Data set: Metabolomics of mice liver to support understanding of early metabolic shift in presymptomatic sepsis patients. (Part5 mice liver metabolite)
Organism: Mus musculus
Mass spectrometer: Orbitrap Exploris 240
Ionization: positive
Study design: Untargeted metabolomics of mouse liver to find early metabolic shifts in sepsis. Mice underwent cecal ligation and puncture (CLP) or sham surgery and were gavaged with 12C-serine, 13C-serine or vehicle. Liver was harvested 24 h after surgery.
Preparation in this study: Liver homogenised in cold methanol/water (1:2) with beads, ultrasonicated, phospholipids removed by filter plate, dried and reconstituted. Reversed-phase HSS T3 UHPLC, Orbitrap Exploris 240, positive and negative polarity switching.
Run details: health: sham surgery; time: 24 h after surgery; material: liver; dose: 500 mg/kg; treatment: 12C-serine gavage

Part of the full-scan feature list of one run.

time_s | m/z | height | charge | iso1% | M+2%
296 | 117.959 | 8.7e5 | - | - | -
296 | 285.580 | 6.6e5 | 2 | 24 | -
296 | 175.048 | 5.7e5 | - | - | -
296 | 168.066 | 3.0e5 | - | - | -
296 | 570.154 | 2.5e5 | - | - | -
296 | 166.050 | 1.9e5 | - | - | -
296 | 251.064 | 1.7e5 | - | - | -
297 | 356.745 | 1.5e6 | 2 | 38 | -
297 | 253.118 | 9.6e5 | - | - | -
297 | 430.241 | 2.8e5 | - | - | -
297 | 238.144 | 2.8e5 | - | - | -
297 | 311.665 | 2.7e5 | - | - | -
297 | 270.156 | 2.0e5 | - | - | -
298 | 176.092 | 3.7e5 | - | - | -
298 | 320.171 | 1.9e5 | - | - | -
298 | 112.050 | 1.4e5 | - | - | -
299 | 482.236 | 7.9e5 | 1 | 23 | -
299 | 301.133 | 1.4e5 | - | - | -
300 | 239.103 | 1.0e6 | - | - | -
300 | 445.241 | 8.6e5 | 3 | 74 | -
300 | 385.129 | 7.3e5 | - | - | -
300 | 667.358 | 3.5e5 | 2 | 67 | -
300 | 478.108 | 2.8e5 | - | - | -
300 | 74.060 | 2.6e5 | - | - | -
300 | 131.070 | 1.3e5 | - | - | -
300 | 86.096 | 1.3e6 | - | - | -
300 | 117.959 | 9.2e5 | - | - | -
300 | 161.032 | 7.3e5 | - | - | -
300 | 140.034 | 4.7e5 | - | - | -
300 | 291.119 | 2.5e5 | - | - | -
300 | 244.129 | 2.3e5 | - | - | -
300 | 344.089 | 1.9e5 | - | - | -
300 | 273.108 | 1.8e5 | - | - | -
300 | 193.064 | 1.6e5 | - | - | -
300 | 225.121 | 1.6e5 | - | - | -
301 | 222.112 | 1.1e6 | - | - | -
301 | 263.124 | 2.7e5 | - | - | -
301 | 122.024 | 2.2e5 | - | - | -
302 | 80.049 | 8.3e5 | - | - | -
302 | 437.251 | 1.8e5 | - | - | -
302 | 253.505 | 8.3e5 | 3 | 41 | -
302 | 436.272 | 3.4e5 | - | - | -
302 | 387.272 | 3.4e5 | - | - | -
302 | 374.719 | 2.6e5 | - | - | -
302 | 257.113 | 1.7e5 | - | - | -
302 | 406.713 | 1.7e5 | - | - | -
303 | 515.192 | 6.9e5 | - | - | -
303 | 153.066 | 6.4e5 | - | - | -
303 | 513.794 | 6.0e5 | - | - | -
303 | 446.272 | 5.8e5 | 1 | 18 | -
303 | 471.220 | 4.4e5 | - | - | -
303 | 276.144 | 4.2e5 | - | - | -
303 | 359.240 | 4.2e5 | - | - | -
303 | 313.126 | 3.3e5 | - | - | -
303 | 365.218 | 2.5e5 | - | - | -
303 | 317.182 | 2.1e5 | - | - | -
303 | 365.149 | 1.6e5 | - | - | -
303 | 444.229 | 1.2e5 | - | - | -
304 | 262.165 | 1.3e6 | 1 | 12 | -
304 | 575.125 | 1.2e6 | 1 | 28 | -
304 | 310.176 | 1.1e6 | 1 | 17 | -
304 | 138.043 | 6.4e5 | - | - | -
304 | 369.013 | 4.7e5 | 1 | 16 | -
304 | 599.091 | 4.2e5 | 1 | 26 | -
304 | 637.094 | 2.7e5 | - | - | -
304 | 459.267 | 2.5e5 | - | - | -
304 | 409.220 | 2.2e5 | - | - | -
304 | 416.287 | 1.8e5 | - | - | -
304 | 389.240 | 1.6e5 | - | - | -
304 | 630.168 | 1.5e5 | - | - | -
304 | 457.154 | 1.4e5 | - | - | -
304 | 442.769 | 3.5e5 | 2 | 65 | -
304 | 258.145 | 2.7e5 | - | - | -
304 | 217.118 | 2.7e5 | - | - | -
304 | 542.257 | 1.7e5 | - | - | -
304 | 375.235 | 1.3e5 | - | - | -
305 | 417.246 | 4.2e5 | 1 | 22 | -
305 | 542.623 | 4.2e5 | 3 | 70 | -
305 | 430.223 | 3.8e5 | - | - | -
305 | 316.187 | 2.5e5 | - | - | -
305 | 345.225 | 2.4e5 | - | - | -
305 | 201.123 | 2.1e5 | - | - | -
305 | 501.267 | 1.9e5 | - | - | -
306 | 223.118 | 1.1e6 | 1 | 11 | -
306 | 245.100 | 5.0e5 | - | - | -
306 | 315.089 | 4.5e5 | - | - | -
306 | 681.094 | 2.9e5 | - | - | -
306 | 199.144 | 1.9e5 | - | - | -
306 | 479.256 | 1.7e5 | - | - | -
306 | 130.050 | 1.5e5 | - | - | -
306 | 296.158 | 1.4e5 | - | - | -
306 | 411.235 | 8.6e5 | - | - | -
306 | 222.079 | 7.1e5 | - | - | -
306 | 269.113 | 3.3e5 | - | - | -
306 | 359.265 | 2.2e5 | - | - | -
306 | 374.240 | 1.4e5 | - | - | -
307 | 284.099 | 4.0e5 | - | - | -
307 | 326.182 | 3.7e5 | - | - | -
307 | 152.057 | 3.6e5 | - | - | -
307 | 199.180 | 2.9e5 | - | - | -
307 | 490.599 | 2.7e5 | 3 | 53 | -
308 | 189.123 | 1.1e6 | 1 | 9 | -
308 | 508.288 | 8.8e5 | 1 | 24 | -
308 | 401.214 | 5.5e5 | 1 | 17 | -
308 | 331.198 | 3.0e5 | - | - | -
308 | 332.182 | 2.6e5 | - | - | -
308 | 284.124 | 2.5e5 | - | - | -
308 | 302.135 | 2.2e5 | - | - | -
308 | 225.121 | 1.7e5 | - | - | -
308 | 342.127 | 1.6e5 | - | - | -
308 | 331.234 | 1.4e5 | - | - | -
308 | 221.642 | 9.6e5 | 2 | 16 | -
308 | 430.230 | 2.9e5 | - | - | -
308 | 271.075 | 2.6e5 | - | - | -
308 | 347.229 | 2.1e5 | - | - | -
308 | 207.080 | 2.0e5 | - | - | -
308 | 363.170 | 1.9e5 | - | - | -
308 | 442.278 | 1.9e5 | - | - | -
308 | 348.070 | 1.3e5 | - | - | -
309 | 89.060 | 5.9e5 | - | - | -
309 | 280.129 | 4.4e5 | - | - | -
309 | 246.145 | 3.4e5 | - | - | -
309 | 496.927 | 1.9e5 | 3 | 75 | -
309 | 173.078 | 1.7e5 | - | - | -
309 | 409.220 | 1.5e5 | - | - | -
309 | 387.272 | 1.3e5 | - | - | -
309 | 385.730 | 1.3e5 | - | - | -
309 | 133.086 | 1.2e5 | - | - | -
310 | 296.124 | 2.8e5 | - | - | -
310 | 230.620 | 2.6e5 | - | - | -
310 | 265.182 | 2.0e5 | - | - | -
310 | 317.218 | 2.0e5 | - | - | -
310 | 318.166 | 1.9e5 | - | - | -
310 | 241.118 | 1.8e5 | - | - | -
310 | 258.145 | 1.6e5 | - | - | -
310 | 538.127 | 1.5e5 | - | - | -
310 | 240.134 | 1.3e5 | - | - | -
310 | 330.201 | 2.0e5 | - | - | -
310 | 263.889 | 1.3e5 | - | - | -
311 | 292.169 | 9.4e5 | 1 | 13 | -
311 | 499.288 | 8.7e5 | 1 | 25 | -
311 | 90.055 | 4.6e5 | - | - | -
311 | 275.075 | 3.7e5 | - | - | -
311 | 114.055 | 2.9e5 | - | - | -
311 | 203.103 | 1.7e5 | - | - | -
312 | 487.299 | 1.5e6 | 1 | 21 | -
312 | 118.086 | 9.9e5 | - | - | -
312 | 253.118 | 7.4e5 | 1 | 13 | -
312 | 166.050 | 6.5e5 | - | - | -
312 | 243.183 | 5.3e5 | 2 | 22 | -
312 | 236.128 | 2.8e5 | 1 | 13 | -
312 | 485.359 | 2.1e5 | - | - | -
312 | 430.277 | 2.0e5 | - | - | -
312 | 271.093 | 1.9e5 | - | - | -
312 | 595.783 | 1.8e5 | - | - | -
312 | 400.201 | 1.2e6 | 2 | 35 | -
312 | 99.044 | 3.1e5 | - | - | -
312 | 88.076 | 2.8e5 | - | - | -
312 | 539.941 | 2.0e5 | 3 | 72 | -
312 | 387.272 | 1.8e5 | - | - | -
312 | 301.703 | 1.5e5 | - | - | -
312 | 308.159 | 1.5e5 | - | - | -
312 | 566.302 | 1.4e5 | 3 | 87 | -
313 | 359.240 | 1.1e6 | 1 | 17 | 7
313 | 244.191 | 3.5e5 | - | - | -
313 | 535.218 | 2.6e5 | - | - | -
313 | 388.219 | 1.4e5 | - | - | -
314 | 310.140 | 1.5e6 | 1 | 16 | -
314 | 208.133 | 1.1e6 | 1 | 13 | -
314 | 292.129 | 2.2e5 | - | - | -
314 | 293.113 | 2.1e5 | - | - | -
314 | 644.300 | 2.1e5 | - | - | -
314 | 392.264 | 1.9e5 | - | - | -
315 | 151.096 | 1.1e6 | - | - | -
315 | 132.958 | 9.1e5 | - | - | -
315 | 72.081 | 8.8e5 | - | - | -
315 | 211.105 | 6.8e5 | - | - | -
315 | 331.234 | 1.9e5 | - | - | -
315 | 510.770 | 1.8e5 | 2 | 61 | -
315 | 265.085 | 1.7e5 | - | - | -
315 | 289.048 | 1.3e5 | - | - | -
315 | 823.922 | 6.9e5 | 2 | 81 | -
315 | 272.190 | 4.7e5 | 2 | 18 | -
315 | 567.590 | 2.1e5 | 3 | 71 | -
315 | 152.057 | 2.0e5 | - | - | -
315 | 556.944 | 1.4e5 | 3 | 74 | -
315 | 239.648 | 1.3e5 | - | - | -
316 | 219.134 | 9.2e5 | - | - | -
316 | 283.129 | 3.5e5 | - | - | -
316 | 553.298 | 2.9e5 | - | - | -
316 | 324.192 | 1.3e5 | - | - | -
317 | 118.086 | 9.5e5 | - | - | -
317 | 260.161 | 4.8e5 | - | - | -
317 | 165.031 | 2.7e5 | - | - | -
317 | 282.142 | 2.1e5 | - | - | -
317 | 432.257 | 1.8e5 | - | - | -
317 | 171.113 | 1.8e5 | - | - | -
317 | 415.719 | 1.6e5 | - | - | -
317 | 413.138 | 2.8e5 | - | - | -
317 | 260.197 | 2.0e5 | - | - | -
